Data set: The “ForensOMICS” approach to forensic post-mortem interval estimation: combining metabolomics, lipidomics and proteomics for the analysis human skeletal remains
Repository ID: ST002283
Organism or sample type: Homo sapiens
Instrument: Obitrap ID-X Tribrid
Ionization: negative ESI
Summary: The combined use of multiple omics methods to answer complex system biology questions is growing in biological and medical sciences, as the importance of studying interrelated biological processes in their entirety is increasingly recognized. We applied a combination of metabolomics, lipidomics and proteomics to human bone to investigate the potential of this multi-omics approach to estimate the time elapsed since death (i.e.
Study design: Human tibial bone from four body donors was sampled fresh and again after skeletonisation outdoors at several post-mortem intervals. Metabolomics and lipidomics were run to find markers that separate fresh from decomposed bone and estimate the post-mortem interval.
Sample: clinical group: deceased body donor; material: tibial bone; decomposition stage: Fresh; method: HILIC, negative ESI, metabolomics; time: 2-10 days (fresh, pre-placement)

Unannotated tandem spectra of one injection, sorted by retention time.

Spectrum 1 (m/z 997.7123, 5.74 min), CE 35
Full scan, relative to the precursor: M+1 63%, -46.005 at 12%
# 40-100%
125.021 143.116 167.012 233.046 253.217 512.938

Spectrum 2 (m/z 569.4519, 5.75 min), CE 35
# 40-100%
391.233 523.329
# 0-10%
139.186 232.817 271.079 302.374 354.813

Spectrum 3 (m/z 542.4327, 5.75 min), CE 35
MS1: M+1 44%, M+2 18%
# 40-100%
137.911 197.170 239.924 461.921 498.798

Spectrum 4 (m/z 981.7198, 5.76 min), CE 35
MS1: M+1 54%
# 40-100%
109.069 119.077 127.034 253.216 288.996 363.861 466.243 588.065

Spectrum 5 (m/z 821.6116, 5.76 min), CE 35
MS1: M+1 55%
# 40-100%
821.611
# 0-10%
90.969 111.030 159.055 162.805 185.079 232.016 272.950 275.836 281.246 311.285 432.008 513.619

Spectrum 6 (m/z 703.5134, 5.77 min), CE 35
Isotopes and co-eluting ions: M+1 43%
# 40-100%
100.934 115.921 125.097 158.975 187.097
# 10-40%
106.038 127.946 292.217 302.150 474.147 693.176

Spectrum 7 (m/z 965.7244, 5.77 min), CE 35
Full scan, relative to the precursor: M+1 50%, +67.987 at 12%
# 40-100%
126.882 136.025 145.885 208.821 393.344 420.863

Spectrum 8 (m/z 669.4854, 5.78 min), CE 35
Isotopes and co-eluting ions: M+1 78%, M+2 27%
# 40-100%
79.889 125.097 202.769 583.869

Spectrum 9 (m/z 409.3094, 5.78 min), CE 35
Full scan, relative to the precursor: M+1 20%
# 40-100%
409.310
# 0-10%
83.875 138.838 184.121 262.283 389.291 391.233

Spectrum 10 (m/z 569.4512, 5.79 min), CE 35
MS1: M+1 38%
# 40-100%
391.233 523.329
# 0-10%
78.108 145.129 193.863 279.120 498.207 505.319 533.424

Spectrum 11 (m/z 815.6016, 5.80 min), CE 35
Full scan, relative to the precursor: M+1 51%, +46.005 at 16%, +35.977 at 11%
# 40-100%
815.601
# 10-40%
179.107 197.118 255.231 279.232
# 0-10%
105.139 110.966 112.991 132.103 148.105 151.112 159.181 253.216 276.981 281.248 469.896

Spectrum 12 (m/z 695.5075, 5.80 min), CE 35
# 40-100%
90.073 94.111 127.907 131.894 155.110 174.209 262.712 316.743 376.857 462.775

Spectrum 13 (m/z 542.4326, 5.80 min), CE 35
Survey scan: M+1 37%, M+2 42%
# 40-100%
96.039 109.972 114.102 155.142 200.859 371.010

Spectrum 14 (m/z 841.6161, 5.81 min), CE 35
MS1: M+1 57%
# 40-100%
841.617
# 10-40%
179.107 197.117 279.232 281.247 579.386
# 0-10%
93.042 94.082 112.038 116.889 156.907 188.002 291.945 293.001 317.191 332.196 336.064 426.153 700.756 777.547 795.566

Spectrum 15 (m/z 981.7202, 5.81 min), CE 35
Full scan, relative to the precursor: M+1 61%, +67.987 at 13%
# 40-100%
104.097 114.844 142.012 170.990 180.080 255.231 281.247 306.098 615.617 703.624 885.455

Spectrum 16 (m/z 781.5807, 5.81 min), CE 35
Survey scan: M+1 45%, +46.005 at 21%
# 40-100%
781.580
# 10-40%
255.232
# 0-10%
125.097 128.982 156.816 227.200 253.216 405.829 409.079 505.656

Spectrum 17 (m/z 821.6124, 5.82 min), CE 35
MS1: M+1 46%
# 40-100%
821.611
# 0-10%
109.135 113.998 135.886 253.216 281.247 336.924 366.262 387.683 444.921 557.225 585.394 795.978

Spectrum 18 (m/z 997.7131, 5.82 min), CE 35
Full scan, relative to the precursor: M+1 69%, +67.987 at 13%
# 40-100%
169.917 249.875 255.232 257.798 340.794 714.632 925.093
# 10-40%
113.046 115.927 129.869 130.068 139.829 147.858

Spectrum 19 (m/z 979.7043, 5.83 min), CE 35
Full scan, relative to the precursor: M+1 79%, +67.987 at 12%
# 40-100%
148.889 166.981 254.927 255.231 333.783 380.894 417.469 546.918

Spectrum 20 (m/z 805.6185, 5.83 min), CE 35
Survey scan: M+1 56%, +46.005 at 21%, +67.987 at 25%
# 40-100%
125.097 197.117 253.216 255.232 281.248 629.521 761.419 761.615
# 10-40%
104.134 113.996 186.173 272.848 506.330 629.632

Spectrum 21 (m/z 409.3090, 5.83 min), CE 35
# 40-100%
409.310
# 10-40%
70.929 321.754 342.023

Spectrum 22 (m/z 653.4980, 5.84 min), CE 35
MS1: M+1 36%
# 40-100%
105.936 112.867 183.023 262.304 263.009

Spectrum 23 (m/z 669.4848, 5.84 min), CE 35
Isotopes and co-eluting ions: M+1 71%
# 40-100%
83.969 134.150 363.357 410.404 456.169 595.752 647.890

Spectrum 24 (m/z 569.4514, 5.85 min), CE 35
# 40-100%
391.233 523.330
# 0-10%
103.099 112.111 118.930 119.139 248.156

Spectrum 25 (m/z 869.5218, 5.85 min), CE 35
# 40-100%
112.985 127.937 178.047 275.942 412.404 476.765 606.965 714.049 714.256

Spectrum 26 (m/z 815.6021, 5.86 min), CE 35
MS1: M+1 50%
# 40-100%
815.601
# 10-40%
197.117 253.216 281.247 579.388
# 0-10%
151.112 161.096 179.107 241.107 241.820 243.163 315.142 320.812 359.858 436.370 443.735 471.874 491.758 551.357 632.857 640.801 741.794

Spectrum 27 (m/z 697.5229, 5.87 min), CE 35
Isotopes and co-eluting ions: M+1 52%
# 40-100%
108.133 135.940 154.830 439.891 480.296

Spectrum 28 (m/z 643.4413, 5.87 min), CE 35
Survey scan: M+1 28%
# 40-100%
181.086 451.378 597.369
# 10-40%
137.096 137.925 209.081 218.034 269.880 291.350 378.193 407.258 442.835 457.735 479.373 500.767 507.319

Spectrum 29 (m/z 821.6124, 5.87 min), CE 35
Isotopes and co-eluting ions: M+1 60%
# 40-100%
821.611
# 0-10%
90.992 94.035 116.963 118.946 126.029 142.009 153.141 185.117 229.106 253.216 255.231 281.247 293.838 327.130 473.863 557.369 585.399

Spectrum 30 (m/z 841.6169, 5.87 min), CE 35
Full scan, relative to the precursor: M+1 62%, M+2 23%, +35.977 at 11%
# 40-100%
841.616
# 10-40%
197.117 279.231 281.246 300.333 359.874 795.559
# 0-10%
92.935 94.103 103.986 108.076 114.903 133.942 139.909 239.094 403.012

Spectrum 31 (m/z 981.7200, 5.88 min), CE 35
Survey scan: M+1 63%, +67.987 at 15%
# 40-100%
108.894 109.922 111.142 138.001 158.091 178.999 255.232 281.247 329.233 330.660 530.116 557.747 744.761

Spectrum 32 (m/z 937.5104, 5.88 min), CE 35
# 40-100%
94.983 108.893 108.973 112.985 126.869 205.071 214.273 283.325 314.234 315.996 341.399 361.760 383.980 389.345 429.023 443.217 643.052

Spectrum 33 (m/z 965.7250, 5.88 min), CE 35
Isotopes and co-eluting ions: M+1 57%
# 40-100%
103.027 126.054 253.215 475.110 612.849 703.412 729.952 897.532

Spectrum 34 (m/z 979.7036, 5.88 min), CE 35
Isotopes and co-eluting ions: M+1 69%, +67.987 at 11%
# 40-100%
99.005 105.132 115.944 118.852 119.085 124.996 149.080 244.797 255.232 376.348 567.316

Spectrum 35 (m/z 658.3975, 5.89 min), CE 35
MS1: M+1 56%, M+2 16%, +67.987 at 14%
# 40-100%
480.295 482.297 614.392
# 10-40%
142.971 171.137 344.980 481.299
# 0-10%
232.935 322.136

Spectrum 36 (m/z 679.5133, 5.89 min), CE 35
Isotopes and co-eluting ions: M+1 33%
# 40-100%
97.065 281.247 679.516
# 10-40%
103.924 124.975 183.830 402.453 417.906 425.074 453.090 497.349 512.385 537.788 539.156 561.663

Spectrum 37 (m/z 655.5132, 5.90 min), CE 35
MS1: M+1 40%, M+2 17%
# 40-100%
145.166 299.023 329.336 356.136 378.850 400.427 437.154 621.767

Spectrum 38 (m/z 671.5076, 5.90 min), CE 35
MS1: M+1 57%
# 40-100%
80.079 101.923 110.925 278.805 293.266 405.905 605.268

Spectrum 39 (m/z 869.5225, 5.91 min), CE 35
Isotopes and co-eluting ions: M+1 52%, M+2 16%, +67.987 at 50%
# 40-100%
112.985 180.972
# 10-40%
104.118 187.022 192.880 216.050 284.998 321.103 388.101 393.284 398.679 522.384 593.198 673.527 734.865 789.646 856.376

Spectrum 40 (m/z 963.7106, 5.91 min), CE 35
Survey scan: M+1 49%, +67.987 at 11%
# 40-100%
119.972 120.982 124.936 132.894 137.072 159.903 202.126 347.939 429.896 598.234 690.449

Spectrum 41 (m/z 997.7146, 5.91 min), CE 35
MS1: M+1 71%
# 40-100%
255.231 551.822
# 10-40%
246.092 287.048 303.154 539.313 593.417 641.915

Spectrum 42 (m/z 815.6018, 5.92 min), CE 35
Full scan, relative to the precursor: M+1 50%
# 40-100%
815.602
# 10-40%
197.117 253.216 281.247 579.388
# 0-10%
151.112 161.096 179.107 223.096 235.206 241.107 263.237 297.133 315.143 462.483 551.357 655.009

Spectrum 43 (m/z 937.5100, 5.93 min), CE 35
# 40-100%
112.985 219.070 360.293 370.939 553.547 646.717
# 10-40%
94.016 107.107 108.108 114.837 125.869 125.904 127.008

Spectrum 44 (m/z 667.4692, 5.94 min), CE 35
# 40-100%
173.402 173.411
# 10-40%
79.756 81.685 81.753 85.515 98.449 103.195 135.682 155.703 160.944 333.624 476.661

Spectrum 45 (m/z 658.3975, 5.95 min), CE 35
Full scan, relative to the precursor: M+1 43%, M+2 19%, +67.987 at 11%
# 40-100%
482.296 614.394
# 10-40%
86.009 377.238 464.283 480.296 481.297 558.715 616.884
# 0-10%
192.903 229.237 267.235 450.692 482.486 519.168 556.728

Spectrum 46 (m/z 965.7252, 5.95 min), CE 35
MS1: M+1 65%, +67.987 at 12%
# 40-100%
115.101 115.930 147.101 251.828 255.231 336.826 361.417 585.031

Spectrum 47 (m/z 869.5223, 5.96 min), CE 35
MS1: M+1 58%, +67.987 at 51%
# 40-100%
112.985 301.358 673.529 785.660
# 10-40%
172.854 267.164 314.100 333.858 341.124

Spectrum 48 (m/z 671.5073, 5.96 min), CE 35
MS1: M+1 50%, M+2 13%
# 40-100%
242.821 255.232 430.124 470.781 482.264 570.968 607.582 646.603

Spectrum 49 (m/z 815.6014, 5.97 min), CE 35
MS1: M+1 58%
# 40-100%
815.601
# 10-40%
197.117 253.216 281.247 551.357
# 0-10%
161.096 179.107 193.969 223.097 240.034 241.107 259.905 263.236 279.233 288.190 297.133 315.143 393.329 415.319 502.375 575.898 579.387

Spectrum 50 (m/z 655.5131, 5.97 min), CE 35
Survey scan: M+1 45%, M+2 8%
# 40-100%
147.307 147.318 173.403 173.412
# 10-40%
95.358 113.715 134.672 135.493 140.132 147.289 147.298 147.327 147.336 480.296 523.128

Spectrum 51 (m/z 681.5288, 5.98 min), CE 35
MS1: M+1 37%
# 40-100%
114.862 133.000 255.808 279.723 350.659

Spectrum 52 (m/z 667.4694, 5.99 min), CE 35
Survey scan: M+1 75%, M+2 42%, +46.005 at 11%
# 40-100%
90.953 143.174 177.992 315.840 415.480 483.940 523.323 654.085

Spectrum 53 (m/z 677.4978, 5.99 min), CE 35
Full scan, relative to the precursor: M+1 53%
# 40-100%
173.404
# 10-40%
273.452
# 0-10%
80.848 94.901 107.495 132.802 138.605 192.653 206.652 368.199 372.251

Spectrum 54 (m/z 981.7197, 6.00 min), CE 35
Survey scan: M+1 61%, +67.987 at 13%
# 40-100%
255.231 293.211
# 10-40%
124.963 129.095 132.910 136.957 142.161 165.176 194.829 220.135 319.940 341.283 368.803 448.652 478.966 562.370 573.185 899.617

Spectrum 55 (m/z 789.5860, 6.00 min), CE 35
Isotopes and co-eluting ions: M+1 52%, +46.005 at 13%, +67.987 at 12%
# 40-100%
789.584
# 10-40%
197.117 253.216 255.232 281.247 608.272 729.550
# 0-10%
89.033 123.938 132.999 163.025 231.006 311.076 338.320 413.120 458.676 551.359 626.567

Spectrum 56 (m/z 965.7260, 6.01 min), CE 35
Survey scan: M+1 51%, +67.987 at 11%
# 40-100%
140.128 281.247 429.716 486.223 500.797 703.080 781.843 913.902

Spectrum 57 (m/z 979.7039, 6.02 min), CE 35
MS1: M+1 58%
# 40-100%
151.919 224.760 233.113 255.232 257.252 383.215 493.958 525.551 647.637 696.570 785.498
# 10-40%
122.108

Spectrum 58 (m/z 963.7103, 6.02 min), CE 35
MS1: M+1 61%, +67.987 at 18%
# 40-100%
231.055 253.216 255.232 268.775 281.248 387.690 540.916
# 10-40%
160.030

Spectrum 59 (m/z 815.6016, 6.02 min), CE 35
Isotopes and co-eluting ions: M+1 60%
# 40-100%
815.602
# 10-40%
197.117 255.232 281.248
# 0-10%
151.113 179.107 223.133 241.107 253.216 265.136 279.232 315.143 445.462 538.313 551.358 553.373 577.374 579.390 584.638 629.207 697.676 783.247

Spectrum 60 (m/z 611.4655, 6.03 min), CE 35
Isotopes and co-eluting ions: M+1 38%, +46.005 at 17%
# 40-100%
611.466
# 10-40%
207.102 225.112 243.123 565.376
# 0-10%
78.976 124.018 129.993 228.826 308.869 424.970 433.282 525.961 552.786 554.919
